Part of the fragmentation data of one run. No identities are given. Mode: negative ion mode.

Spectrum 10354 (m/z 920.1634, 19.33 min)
105.0240:9 210.8044:10 215.8995:100 287.8110:10 920.1617:20

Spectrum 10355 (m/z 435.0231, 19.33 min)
152.9952:1 174.9551:1 218.8849:2 327.0061:2 347.0120:3 395.0108:1 415.0192:2 435.0233:100

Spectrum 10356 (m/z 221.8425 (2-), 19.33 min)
60.6587:1 162.8386:3 176.8367:1 186.8732:1 202.8871:1 203.8315:3 203.8759:1 204.8831:1 217.2622:1 219.8454:1 221.8425:100

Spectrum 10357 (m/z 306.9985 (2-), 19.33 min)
50.2059:2 55.6918:2 60.6568:2 96.9590:3 106.7970:2 112.3015:2 164.9944:3 214.9258:4 217.2236:4 217.2596:7 266.9878:4 286.9927:29 301.6562:4 306.9995:100

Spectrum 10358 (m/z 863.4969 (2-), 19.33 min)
60.9393:92 79.6816:28 82.6798:31 125.4447:27 213.0143:56 228.6364:32 301.7039:100 319.4270:29 332.6902:38 377.7372:30 702.4490:40 761.4971:36 848.6401:34

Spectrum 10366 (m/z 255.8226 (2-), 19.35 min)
217.8492:2 219.8456:100

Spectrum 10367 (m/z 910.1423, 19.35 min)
112.0326:22 187.2288:24 218.9850:100 910.1311:24

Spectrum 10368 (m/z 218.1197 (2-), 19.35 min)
127.8695:100 128.8779:7 159.8595:30 172.8674:3 174.9895:3 181.8976:6

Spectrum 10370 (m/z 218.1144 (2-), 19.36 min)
61.9871:2 122.8933:2 127.8695:100 128.8775:10 159.8597:32 172.8672:4 174.9895:4 181.8973:8

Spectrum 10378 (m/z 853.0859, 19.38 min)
60.9420:19 193.1637:6 207.1550:7 213.0138:32 403.2607:7 504.0318:9 701.9691:12 853.0890:100

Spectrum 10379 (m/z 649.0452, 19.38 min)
60.9424:3 213.0141:2 301.7056:3 347.0120:2 367.0155:2 377.8808:1 387.0294:2 434.0273:1 435.0230:18 436.0228:2 521.0208:1 580.0534:2 629.0375:3 649.0460:100

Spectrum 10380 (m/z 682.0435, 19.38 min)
60.9419:8 92.9946:5 113.1126:4 143.0110:23 170.0954:4 213.0144:42 229.0087:6 239.0112:4 367.0151:3 435.0193:3 453.0341:100 565.6328:5 650.0535:9 682.0447:62

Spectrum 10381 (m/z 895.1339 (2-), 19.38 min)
64.2438:7 65.0182:7 67.2754:8 101.6901:8 215.2030:100 389.1281:7 465.0038:8 479.6227:7 883.7927:10

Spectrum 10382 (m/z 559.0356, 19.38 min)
129.8352:1 141.8867:1 143.9680:2 215.1930:18 350.1973:1 471.0289:2 539.0296:2 559.0356:100

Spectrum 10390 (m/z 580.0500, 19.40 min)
60.9419:1 299.0295:1 347.0305:1 367.0356:7 471.0285:1 491.0487:1 511.0435:1 540.0433:1 559.0338:2 560.0441:2 580.0501:100

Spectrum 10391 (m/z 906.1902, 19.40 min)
76.9080:35 104.9847:31 169.0915:31 219.0507:51 219.0770:100 227.9508:32 492.4373:35

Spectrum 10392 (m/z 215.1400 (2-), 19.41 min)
122.8931:5 125.8724:100 126.8804:8 157.8625:31 166.9926:2 170.8707:4 182.8597:6 194.9887:5 218.9693:5

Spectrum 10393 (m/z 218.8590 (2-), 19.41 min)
60.7825:28 61.9871:27 127.8693:27 128.8703:26 129.8663:33 160.8410:37 170.9863:25 174.9893:79 175.0369:32 178.9928:31 198.9820:31 201.8346:76 215.7080:46 215.7343:100

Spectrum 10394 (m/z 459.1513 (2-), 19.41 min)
58.5967:4 60.7535:5 60.7824:11 77.4724:5 97.0061:5 104.4690:4 168.9116:5 208.0536:5 215.7114:50 245.0911:100 416.6883:5 459.1531:29

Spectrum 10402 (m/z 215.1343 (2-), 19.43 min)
60.5877:3 61.9874:2 122.8939:3 125.8725:100 126.8801:10 157.8626:31 159.0425:2 166.9927:4 170.8708:5 182.8599:11 194.9878:6 219.0552:3

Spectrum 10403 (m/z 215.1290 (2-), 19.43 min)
80.9156:2 122.8933:4 125.8725:100 126.8805:9 157.8624:30 159.0422:3 166.9918:5 170.8704:5 182.8599:11 194.9881:7 195.0054:2 197.1177:2 215.1290:4 219.0561:4

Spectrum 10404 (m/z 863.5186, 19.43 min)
213.0147:64 218.9550:100 218.9807:46 422.9142:30 655.0356:28

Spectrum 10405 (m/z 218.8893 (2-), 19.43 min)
61.9871:42 128.8703:34 129.8663:53 160.8407:44 170.9876:27 174.9892:100 175.0372:47 178.9920:26 184.8767:34 198.9819:44 198.9998:50 201.8347:82 201.8800:22 202.8878:29

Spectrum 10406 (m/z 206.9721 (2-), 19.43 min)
75.0021:5 118.9922:51 125.8724:20 126.8725:3 127.8695:34 157.8622:5 159.8595:9 162.8385:14 162.9824:100 163.8464:15 164.8952:3 174.8607:4 206.9718:27 219.2958:2

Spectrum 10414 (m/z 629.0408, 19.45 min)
60.9442:2 112.9224:1 365.1124:1 481.0126:1 501.0184:1 541.0236:1 609.0272:2 629.0397:100

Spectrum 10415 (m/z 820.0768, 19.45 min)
61.9711:12 82.9852:11 125.1086:11 219.0663:47 820.0777:100

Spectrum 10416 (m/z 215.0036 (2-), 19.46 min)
122.8934:5 125.8725:100 126.8802:7 128.9953:3 153.1283:2 157.8626:32 159.0419:3 166.9922:6 170.8708:4 182.8604:12 186.8978:3 194.9876:9 195.0061:2 219.0725:6

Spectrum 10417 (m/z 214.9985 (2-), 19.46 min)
60.9429:4 78.9177:3 122.8932:5 125.8725:100 126.8802:6 128.9946:3 157.8625:30 166.9921:5 170.8696:5 182.8599:13 186.8968:4 194.9871:9 195.0055:4 197.1179:4

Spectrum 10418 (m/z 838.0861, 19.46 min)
60.9377:62 70.9484:24 155.0134:26 301.7100:52 623.6472:24 701.7219:38 770.9716:24 838.0834:100

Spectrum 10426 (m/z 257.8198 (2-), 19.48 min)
219.8456:48 221.8425:100 257.8206:2

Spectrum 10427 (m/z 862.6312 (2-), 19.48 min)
60.9372:75 60.9454:64 60.9484:86 67.1397:56 77.8184:49 95.4180:46 108.2407:49 213.0159:100 282.4909:58 434.4473:62 702.2868:97

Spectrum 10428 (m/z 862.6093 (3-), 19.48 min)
336.0216:51 359.7699:56 701.9712:74 702.0849:74 2370.6082:100

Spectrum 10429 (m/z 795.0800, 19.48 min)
67.0701:17 75.0339:18 213.0156:26 218.9866:100 296.0113:20 347.1158:18 683.7821:18 767.3087:18 769.7260:20 795.0846:90

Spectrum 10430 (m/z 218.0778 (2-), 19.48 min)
61.9873:3 127.8695:100 128.8777:8 159.8597:30 172.8676:3 174.9895:5 181.8970:7

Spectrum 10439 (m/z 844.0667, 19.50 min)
60.9390:100 176.9324:42 201.2193:50 218.9681:35 301.7041:98 399.1168:41 445.5296:46 702.3817:94 837.6196:39

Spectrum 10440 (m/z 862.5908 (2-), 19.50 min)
60.1559:9 60.8085:19 97.9126:9 122.3499:9 149.3990:8 215.5457:100 215.5708:15 378.0392:10 412.3644:10 815.4565:9

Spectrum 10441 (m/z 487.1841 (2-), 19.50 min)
60.6428:14 73.0397:64 73.1490:6 101.3413:6 104.0702:6 105.0425:8 117.5887:7 169.3049:7 175.2764:6 209.8314:6 217.5550:39 259.1064:100 301.6614:8 487.1825:57

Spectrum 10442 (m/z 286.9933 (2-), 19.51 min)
60.6430:5 88.0730:2 119.9151:2 195.1271:2 216.9899:3 217.5387:7 217.5648:6 236.9954:6 242.9855:2 246.9993:3 266.9841:9 286.9929:100 301.6627:4 305.0029:3

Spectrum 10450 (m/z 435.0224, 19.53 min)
60.9407:1 60.9439:1 152.9951:1 174.9553:1 307.0004:1 327.0061:2 347.0128:2 367.0178:1 395.0060:1 415.0177:2 435.0233:100

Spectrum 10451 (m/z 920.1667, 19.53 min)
64.9263:27 68.0142:25 170.1434:34 219.0346:100 502.6924:32 920.1656:39

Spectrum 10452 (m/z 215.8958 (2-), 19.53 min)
61.9874:2 122.8933:2 125.8725:100 126.8802:7 157.8626:31 170.8705:4 219.0459:3

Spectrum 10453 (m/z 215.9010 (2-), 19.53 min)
122.8930:2 125.8725:100 126.8805:9 157.8626:33 170.8707:4

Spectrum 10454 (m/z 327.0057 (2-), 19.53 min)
60.6722:1 65.5373:1 82.4418:2 84.9154:1 91.8427:1 216.9629:9 239.6582:1 275.1478:1 278.9877:3 286.9935:9 301.6598:2 307.0002:24 324.8887:1 327.0055:100

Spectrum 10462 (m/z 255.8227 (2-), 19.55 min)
217.8502:2 219.8455:100

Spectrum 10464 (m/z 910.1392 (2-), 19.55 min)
82.4422:13 103.8924:12 197.1619:11 203.5910:12 216.7424:100 219.5914:13 247.6733:15 578.8867:15 750.4777:14 804.1239:15 910.1425:13

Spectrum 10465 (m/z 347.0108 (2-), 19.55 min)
60.5908:4 62.4557:2 96.9583:2 189.1039:2 218.9720:5 218.9967:3 259.0156:3 284.9920:2 286.9931:4 301.6606:2 306.9998:9 327.0067:26 345.0162:2 347.0117:100

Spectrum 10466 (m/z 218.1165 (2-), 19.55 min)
127.8695:100 128.8776:8 159.8596:33 172.8671:4 174.9895:3 181.8977:6 198.9818:2

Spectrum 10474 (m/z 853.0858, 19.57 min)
60.9393:12 60.9424:21 132.9268:11 213.0150:18 853.0898:100

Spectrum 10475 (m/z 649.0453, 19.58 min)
60.9404:3 154.0526:1 188.8665:1 213.0149:3 293.0821:1 347.0134:3 367.0206:1 387.0250:2 435.0227:19 580.0486:2 629.0411:3 649.0464:100

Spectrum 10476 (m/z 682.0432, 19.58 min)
114.0868:3 143.0110:20 213.0145:45 215.2102:43 229.0097:6 239.0109:8 453.0337:100 650.0507:9 682.0436:48

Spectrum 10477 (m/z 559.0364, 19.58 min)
55.9030:1 60.9275:4 181.9972:1 186.1593:1 215.0506:21 312.9959:1 342.0327:1 526.7443:1 539.0296:3 559.0357:100

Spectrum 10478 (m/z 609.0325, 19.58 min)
60.9234:7 60.9264:5 210.7596:4 215.0411:57 426.2319:4 476.2139:3 609.0323:100

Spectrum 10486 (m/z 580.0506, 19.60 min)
60.9407:1 60.9437:1 74.1002:1 181.8367:1 215.0916:1 215.1238:5 215.1576:1 215.1840:1 367.0352:9 491.0480:2 511.0509:1 559.0330:1 560.0423:2 580.0498:100

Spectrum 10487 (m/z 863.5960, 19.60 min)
97.8934:22 213.0150:40 219.0656:100 273.1677:23 525.4432:26 851.8334:22

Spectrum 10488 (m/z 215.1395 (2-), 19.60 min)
78.9179:2 122.8933:4 125.8725:100 126.8804:6 153.1275:2 157.8626:30 159.0423:2 166.9917:3 170.8702:5 182.8602:8 186.8973:2 194.9884:5

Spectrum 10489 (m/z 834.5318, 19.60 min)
152.9955:30 202.9469:17 218.0427:100 225.8851:16 234.0982:18 283.2659:66 458.3731:18

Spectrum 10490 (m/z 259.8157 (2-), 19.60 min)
217.8499:2 218.0275:6 221.8424:100 223.8395:61 259.8170:3

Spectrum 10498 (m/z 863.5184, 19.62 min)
213.0144:61 218.9546:85 218.9806:100 308.2527:42 401.3530:34 630.6632:37 738.7863:39

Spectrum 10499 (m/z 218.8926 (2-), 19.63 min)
61.9873:39 128.8697:31 129.8661:49 160.8415:64 170.9876:30 174.9892:100 175.0377:38 178.9922:34 184.8768:30 198.9824:35 199.0001:34 201.8348:92 201.8800:37 202.8869:44

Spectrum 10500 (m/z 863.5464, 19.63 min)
193.0073:9 213.0145:100 214.0184:6 347.0117:14 367.0172:17 387.0242:10 405.0151:5 435.0227:35 436.0292:6 580.0471:10 629.0382:4 649.0472:4 650.0568:7 682.0440:7

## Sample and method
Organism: Danio rerio
Acquired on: Thermo Q Exactive HF-X Orbitrap
Preparation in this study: Whole zebrafish (4 weeks) homogenized in MTBE/methanol/water; upper phase dried, reconstituted in IPA. Reversed-phase C18 UPLC, Q Exactive, positive/negative switching, data-dependent MS/MS; LipidSearch.
This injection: method: reversed phase C18, positive/negative switching, lipidomics; genotype: wild type; material: muscle; time: 4 weeks; chromatography: Reversed phase; ACQUITY UPLC BEH C18 (100 x 2.1mm,1.7um)
Title: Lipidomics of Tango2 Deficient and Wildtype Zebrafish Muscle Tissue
